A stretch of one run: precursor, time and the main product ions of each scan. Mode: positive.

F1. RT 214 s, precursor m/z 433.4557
MAIN PEAKS [10-100%]: 173.093 174.096 211.144 233.165 263.138 320.160 | OTHER PEAKS [0-10%]: 187.145 212.148 217.134 261.159 321.161 322.175 416.230

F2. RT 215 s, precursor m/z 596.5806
MAIN PEAKS [10-100%]: 213.087 214.120 230.114 240.171 268.165 269.124 269.169 322.211 337.186 339.239 340.242 365.178 367.232 382.207 436.254 453.282 464.250 481.276

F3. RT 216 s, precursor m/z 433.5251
MAIN PEAKS [10-100%]: 173.093 233.165 234.168 261.160 320.160 | OTHER PEAKS [0-10%]: 174.096 217.134 218.138 245.128 263.140 278.178 321.163 326.177 345.695 358.207 360.853 367.209 398.196

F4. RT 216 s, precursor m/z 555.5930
MAIN PEAKS [10-100%]: 213.160 244.130 329.182 343.196 | OTHER PEAKS [0-10%]: 169.135 185.165 197.129 198.130 199.181 211.146 226.121 227.103 232.131 245.133 246.130 270.145 312.228 330.184

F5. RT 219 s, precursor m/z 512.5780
MAIN PEAKS [10-100%]: 156.113 175.120 197.128 211.145 212.146 213.124 265.083 271.176 284.159 302.141 325.152 376.224 431.236

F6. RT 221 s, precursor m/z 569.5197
MAIN PEAKS [10-100%]: 211.145 255.146 256.148 270.124 272.172 | OTHER PEAKS [0-10%]: 158.092 175.119 212.141 213.124 230.150 270.144 271.124 298.117 343.207 356.066 359.695 441.225 527.260

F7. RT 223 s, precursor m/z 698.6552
MAIN PEAKS [10-100%]: 255.145 256.148 272.172 441.222 458.250 | OTHER PEAKS [0-10%]: 159.092 230.150 424.198 427.159 459.253 569.281 656.301

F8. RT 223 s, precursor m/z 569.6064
MAIN PEAKS [10-100%]: 255.145 256.148 270.123 272.172 | OTHER PEAKS [0-10%]: 175.119 183.149 212.139 213.124 230.150 244.130 270.144 271.129 277.117 298.119 327.167 431.219 527.260 551.271

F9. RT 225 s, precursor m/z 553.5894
MAIN PEAKS [10-100%]: 166.087 231.113 277.119 277.155 278.121 | OTHER PEAKS [0-10%]: 209.094 211.145 232.098 232.116 244.131 245.115 249.160 259.108 260.114 278.159 279.125 279.160 489.773

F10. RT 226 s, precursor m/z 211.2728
MAIN PEAKS [10-100%]: 154.077 165.138 166.123 167.155 183.150 194.118 195.117 209.127

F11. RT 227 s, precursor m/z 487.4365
MAIN PEAKS [10-100%]: 211.144 212.148 231.113 249.158 277.119 277.155 320.161 | OTHER PEAKS [0-10%]: 166.086 201.125 217.135 223.108 229.119 243.134 245.129 261.146 262.147 278.121 278.157

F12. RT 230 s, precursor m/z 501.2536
MAIN PEAKS [10-100%]: 175.118 200.139 217.133 226.119 244.129 245.128 262.119 271.177 288.203 323.687 324.191 337.149 359.171 385.220 387.734 402.244 452.212 472.256

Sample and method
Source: Sorangium cellulosum
Acquired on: maXis 4G
Medium: H medium
Extract: culture extract
Strain: So ceGT47
Method: auto-MS2
Dataset: Sorangium cellulosum So ce38 and So ceGT47, various media, auto-MS2 and SPL-MS2
